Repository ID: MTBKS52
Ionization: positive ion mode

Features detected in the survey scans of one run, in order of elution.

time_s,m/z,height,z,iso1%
980,555.559,4.1e1,-,-
980,721.742,1.4e1,-,-
980,537.512,3.4e1,-,-
980,732.729,2.3e1,-,-
980,470.469,2.3e1,-,-
981,591.568,5.1e1,-,-
981,672.631,5.1e1,-,-
981,560.511,5.0e1,-,-
981,642.579,4.6e1,-,-
981,570.578,4.1e1,-,-
981,454.427,1.5e1,-,-
981,625.638,3.8e1,-,-
981,689.677,2.4e1,-,-
982,607.589,6.1e1,-,-
982,510.500,5.9e1,-,-
982,718.713,2.7e1,-,-
982,512.513,5.6e1,-,-
982,603.553,5.2e1,-,-
982,623.609,4.8e1,-,-
982,506.463,3.6e1,-,-
982,647.629,3.4e1,-,-
982,657.612,2.9e1,-,-
982,639.635,2.4e1,-,-
982,401.943,1.5e1,-,-
982,393.318,1.1e1,-,-
983,591.550,5.9e1,-,-
983,633.601,4.7e1,-,-
983,572.505,4.4e1,1,53
983,601.541,3.2e1,-,-
983,518.465,2.7e1,-,-
983,521.480,2.0e1,-,-
983,158.964,5.9e1,-,-
983,637.634,4.6e1,-,-
983,542.565,3.8e1,-,-
983,143.068,3.2e1,-,-
983,143.958,2.6e1,-,-
983,102.085,2.4e1,-,-
983,505.444,1.5e1,-,-
984,663.652,3.8e1,-,-
984,675.649,3.2e1,-,-
984,527.524,2.7e1,-,-
984,876.651,1.3e1,-,-
984,110.016,1.1e1,-,-
984,593.578,6.4e1,-,-
984,588.538,6.4e1,-,-
984,619.584,5.4e1,-,-
984,672.631,4.7e1,-,-
984,338.333,2.9e1,-,-
984,720.705,2.8e1,-,-
984,575.405,1.6e1,-,-
985,540.532,6.6e1,-,-
985,591.564,4.9e1,-,-
985,686.645,4.3e1,-,-
985,597.605,3.6e1,-,-
985,357.261,1.8e1,-,-
985,449.363,1.5e1,-,-
985,553.546,5.1e1,-,-
985,680.681,3.9e1,-,-
985,584.596,3.6e1,-,-
985,528.538,2.4e1,-,-
986,575.520,3.5e1,-,-
986,679.696,2.7e1,-,-
986,559.502,2.2e1,-,-
986,529.536,1.5e1,-,-
986,600.550,5.6e1,-,-
986,146.978,3.9e1,-,-
986,629.571,3.6e1,-,-
986,903.719,3.2e1,-,-
986,731.733,1.8e1,-,-
987,508.480,4.8e1,1,49
987,617.560,4.3e1,-,-
987,714.672,2.7e1,-,-
987,105.953,1.4e1,-,-
987,186.981,1.3e1,-,-
987,647.606,5.2e1,-,-
987,560.511,4.7e1,-,-
987,589.538,3.9e1,-,-
987,732.719,2.3e1,-,-
987,115.086,2.2e1,-,-
987,385.293,1.9e1,-,-
987,870.741,1.3e1,-,-
988,624.627,6.5e1,-,-
988,157.081,6.3e1,-,-
988,700.654,3.8e1,-,-
988,558.486,2.7e1,-,-
988,143.066,2.7e1,-,-
988,838.828,2.3e1,-,-
988,904.757,1.9e1,-,-
988,652.654,5.3e1,-,-
988,537.513,4.5e1,-,-
988,494.467,3.3e1,-,-
988,702.865,3.2e1,-,-
988,601.530,2.9e1,-,-
989,626.582,4.0e1,-,-
989,684.632,3.5e1,-,-
989,561.508,3.4e1,-,-
989,640.561,2.8e1,-,-
989,634.875,2.6e1,-,-
989,750.529,2.5e1,-,-
989,511.502,2.4e1,-,-
989,341.266,1.9e1,-,-
989,355.281,1.7e1,-,-
989,621.606,5.8e1,-,-
989,539.523,4.7e1,-,-
989,647.624,4.4e1,-,-
989,649.635,4.4e1,-,-
989,525.510,3.6e1,-,-
989,555.569,3.4e1,-,-
989,698.631,3.3e1,-,-
989,506.457,2.9e1,-,-
989,703.680,2.7e1,-,-
989,707.704,2.1e1,-,-
990,690.677,4.9e1,-,-
990,658.624,4.2e1,-,-
990,704.685,3.8e1,-,-
990,744.554,3.6e1,-,-
990,507.467,3.3e1,-,-
990,813.505,6.6e1,-,-
990,397.320,5.9e1,-,-
990,591.562,5.5e1,-,-
990,601.543,3.6e1,-,-
990,702.677,2.9e1,-,-
990,100.506,1.4e1,-,-
991,605.565,6.0e1,-,-
991,551.526,4.7e1,-,-
991,612.538,4.2e1,-,-
991,589.538,3.8e1,-,-
991,577.535,5.1e1,-,-
991,617.569,4.0e1,-,-
991,583.581,3.5e1,-,-
991,549.512,3.4e1,-,-
991,434.339,1.9e1,-,-
991,107.965,1.1e1,-,-
992,660.634,6.6e1,-,-
992,633.609,5.7e1,-,-
992,676.663,5.3e1,-,-
992,678.682,4.7e1,-,-
992,480.448,2.4e1,-,-
992,401.936,2.0e1,-,-
992,313.229,1.9e1,-,-
992,327.246,1.7e1,-,-
992,607.584,5.7e1,-,-
992,638.646,5.2e1,-,-
992,570.573,4.3e1,-,-
992,496.482,4.1e1,-,-
992,619.433,2.0e1,-,-
992,569.457,1.9e1,-,-
992,529.557,9.1e0,-,-
993,630.585,6.1e1,-,-
993,591.553,4.5e1,-,-
993,688.648,3.8e1,-,-
993,498.899,3.6e1,-,-
993,542.551,3.6e1,-,-
993,671.616,2.8e1,-,-
993,500.514,2.3e1,-,-
993,112.018,2.1e1,-,-
993,443.334,1.9e1,-,-
993,136.021,1.1e1,-,-
993,265.962,6.1e1,-,-
993,413.267,4.0e1,-,-
993,566.882,3.8e1,-,-
993,558.507,3.5e1,-,-
993,535.486,2.8e1,-,-
993,509.473,2.4e1,-,-
994,539.532,4.8e1,-,-
994,647.609,3.5e1,-,-
994,537.522,3.4e1,-,-
994,702.661,3.7e1,-,-
994,587.522,3.4e1,-,-
994,720.716,3.0e1,-,-
994,528.544,2.6e1,-,-
994,726.685,2.3e1,-,-
994,666.808,1.5e1,-,-
995,512.505,5.0e1,-,-
995,407.327,2.3e1,-,-
995,143.071,2.2e1,-,-
995,504.450,1.9e1,-,-
995,313.232,1.9e1,-,-
995,468.448,1.6e1,-,-
995,709.719,1.5e1,-,-
995,704.705,5.0e1,-,-
995,631.583,4.7e1,-,-
995,569.569,4.5e1,-,-
995,659.617,2.9e1,-,-
995,466.433,2.2e1,-,-
995,731.683,1.3e1,-,-
995,729.704,1.2e1,-,-
996,406.331,6.8e1,-,-
996,595.579,6.0e1,-,-
996,670.610,4.0e1,-,-
996,718.705,2.9e1,-,-
996,523.505,2.8e1,-,-
996,469.919,2.4e1,-,-
996,103.958,2.0e1,-,-
996,660.627,6.4e1,-,-
996,650.637,6.4e1,-,-
996,362.929,5.1e1,-,-
996,553.536,4.4e1,-,-
996,547.486,3.0e1,-,-
996,186.145,1.8e1,-,-
996,758.717,1.3e1,-,-
997,565.542,5.2e1,-,-
997,529.405,5.1e1,-,-
997,600.540,4.6e1,-,-
997,563.518,4.3e1,-,-
997,583.581,4.0e1,-,-
997,673.620,3.3e1,-,-
997,532.487,3.2e1,-,-
997,542.557,3.2e1,-,-
997,506.462,2.9e1,-,-
997,689.674,2.6e1,-,-
997,559.471,2.6e1,-,-
997,170.095,1.2e1,-,-
997,483.463,1.1e1,-,-
997,642.593,5.4e1,-,-
997,652.660,5.3e1,-,-
997,666.660,3.9e1,-,-
997,514.538,2.5e1,-,-
997,129.983,2.5e1,-,-
997,507.460,2.4e1,-,-
998,157.080,6.1e1,-,-
998,635.623,5.5e1,-,-
998,512.513,4.8e1,-,-
998,498.491,3.9e1,-,-
998,716.683,3.0e1,-,-
998,691.671,2.9e1,-,-
998,770.837,2.3e1,-,-
998,605.881,1.7e1,-,-
999,630.594,6.8e1,-,-
999,617.572,3.7e1,-,-
999,712.655,2.2e1,-,-
999,516.452,2.0e1,-,-
999,644.601,6.5e1,-,-
999,577.546,4.5e1,-,-
999,597.599,4.3e1,-,-
999,615.544,3.8e1,-,-
999,407.320,2.3e1,-,-
999,625.195,2.1e1,-,-
999,750.753,1.6e1,-,-
999,707.473,1.5e1,-,-
1000,624.646,5.2e1,-,-
1000,397.320,4.1e1,-,-
1000,684.621,3.3e1,-,-
1000,702.860,3.3e1,-,-
1000,641.558,2.5e1,-,-
1000,484.470,2.2e1,-,-
1000,701.674,1.8e1,-,-
1000,870.765,1.7e1,-,-
1000,674.634,5.4e1,-,-
1000,526.526,5.1e1,-,-
1000,441.343,3.8e1,-,-
1000,496.472,3.7e1,-,-
1000,624.197,3.1e1,-,-
1000,904.735,2.7e1,-,-
1000,726.674,2.3e1,-,-
1000,906.800,1.7e1,-,-
1000,102.127,1.2e1,-,-
1001,429.242,4.0e1,-,-
1001,563.529,3.6e1,-,-
1001,585.494,2.5e1,-,-
1001,186.149,1.6e1,-,-
1001,476.402,1.1e1,-,-
1001,436.344,4.1e1,-,-
1001,665.672,3.3e1,-,-
1001,279.162,3.3e1,-,-
1001,730.709,2.1e1,-,-
1001,613.171,1.4e1,-,-
1002,610.172,6.0e1,1,61
1002,676.669,6.0e1,-,-
1002,588.547,5.9e1,-,-
1002,649.631,4.0e1,-,-
1002,531.376,2.6e1,-,-
1002,500.508,2.2e1,-,-
1002,504.454,1.8e1,-,-
1002,683.635,1.6e1,-,-
1002,614.550,5.3e1,-,-
1002,566.872,4.7e1,-,-
1002,686.656,4.1e1,-,-
1002,469.920,3.0e1,-,-
1002,486.507,1.8e1,-,-
1002,611.499,1.7e1,-,-
1003,783.572,5.4e1,-,-
1003,637.648,3.9e1,-,-
1003,537.510,3.7e1,-,-
1003,611.625,3.4e1,-,-
1003,371.299,2.8e1,-,-
1003,714.691,2.2e1,-,-
1003,554.546,5.5e1,-,-
1003,593.566,5.0e1,-,-
1003,146.979,4.4e1,-,-
1003,611.171,3.2e1,-,-
1003,697.654,1.8e1,-,-
1003,695.742,1.6e1,-,-
1004,567.560,5.3e1,-,-
1004,589.531,3.9e1,-,-
1004,684.633,3.4e1,-,-
1004,770.829,2.7e1,-,-
1004,362.922,6.0e1,-,-
1004,508.482,5.0e1,-,-
1004,639.660,3.4e1,-,-
1004,675.653,3.0e1,-,-
1005,676.661,6.4e1,-,-
1005,605.569,5.9e1,-,-
1005,583.577,5.4e1,-,-
1005,609.599,4.8e1,-,-
1005,546.496,4.5e1,-,-
1005,611.183,3.1e1,-,-
1005,506.462,2.9e1,-,-
1005,626.637,2.6e1,-,-
1005,602.557,6.4e1,-,-
1005,619.581,6.1e1,-,-
1005,591.557,5.7e1,-,-
1005,623.611,5.6e1,-,-
1005,597.594,4.4e1,-,-
1005,634.885,3.5e1,-,-
1005,407.326,1.6e1,-,-
1005,102.089,1.5e1,-,-
1006,572.505,3.4e1,-,-
1006,584.612,2.9e1,-,-
1006,603.560,4.3e1,-,-
1006,645.611,3.6e1,-,-
1006,716.717,3.1e1,-,-
1006,702.850,2.5e1,-,-
1006,742.681,2.0e1,-,-
1007,688.662,5.6e1,-,-
1007,565.546,4.7e1,-,-
1007,700.666,3.1e1,-,-
1007,401.938,2.5e1,-,-
1007,493.446,1.4e1,-,-
1007,674.638,5.0e1,-,-
1007,577.537,4.7e1,-,-
1007,186.145,2.2e1,-,-
1007,598.497,2.1e1,-,-
1007,683.626,2.0e1,-,-
1007,637.516,1.9e1,-,-
1007,938.764,1.3e1,-,-
1007,841.785,1.1e1,-,-
1008,581.582,5.0e1,-,-
1008,532.481,3.8e1,-,-
1008,498.905,3.7e1,-,-
1008,698.647,2.8e1,-,-
1008,468.447,1.8e1,-,-
1008,301.138,1.5e1,-,-
1008,182.186,8.3e0,-,-
1008,692.695,4.9e1,-,-
1008,663.651,4.8e1,-,-
1008,628.575,4.8e1,-,-
1008,659.612,3.7e1,-,-
1008,535.484,3.5e1,-,-
1008,734.770,2.8e1,-,-
1008,518.473,2.4e1,-,-
1008,513.506,2.0e1,-,-
1008,721.738,1.7e1,-,-
1009,540.542,6.4e1,1,46
1009,548.514,5.8e1,-,-
1009,614.558,4.6e1,-,-
1009,651.643,3.7e1,-,-
1009,397.321,2.4e1,-,-
1009,485.351,2.0e1,-,-
1009,743.656,1.7e1,-,-
1009,149.021,1.3e1,-,-
1009,265.960,6.4e1,-,-
1009,601.534,3.7e1,-,-
1009,544.476,2.6e1,-,-
1009,399.299,2.6e1,-,-
1009,103.955,2.3e1,-,-
1009,673.893,1.2e1,-,-
1010,569.573,3.9e1,-,-
1010,497.481,2.3e1,-,-
1010,471.329,2.0e1,-,-
1010,672.630,5.3e1,-,-
1010,534.495,5.3e1,-,-
1010,642.594,5.1e1,-,-
1010,510.491,4.6e1,-,-
1010,712.669,3.1e1,-,-
1010,714.682,3.1e1,-,-
1010,703.677,2.6e1,-,-
1010,702.863,2.5e1,-,-
1010,385.282,2.1e1,-,-
1010,732.710,1.7e1,-,-
1010,243.936,1.4e1,-,-
1011,567.561,5.4e1,-,-
1011,520.478,4.8e1,-,-
1011,573.500,3.4e1,-,-
1011,525.504,3.3e1,-,-
1011,143.065,3.3e1,-,-
1011,558.493,3.0e1,-,-
1011,730.720,2.6e1,-,-
1011,971.702,1.4e1,-,-
1011,658.615,5.8e1,-,-
1011,678.667,5.1e1,-,-
1011,508.471,4.4e1,-,-
1011,537.509,4.3e1,-,-
1011,549.504,3.5e1,-,-
1011,518.465,3.0e1,-,-
1011,129.987,2.9e1,-,-
1011,503.426,1.3e1,-,-
1012,574.523,5.9e1,-,-
1012,633.605,5.4e1,-,-
1012,406.328,5.1e1,1,39
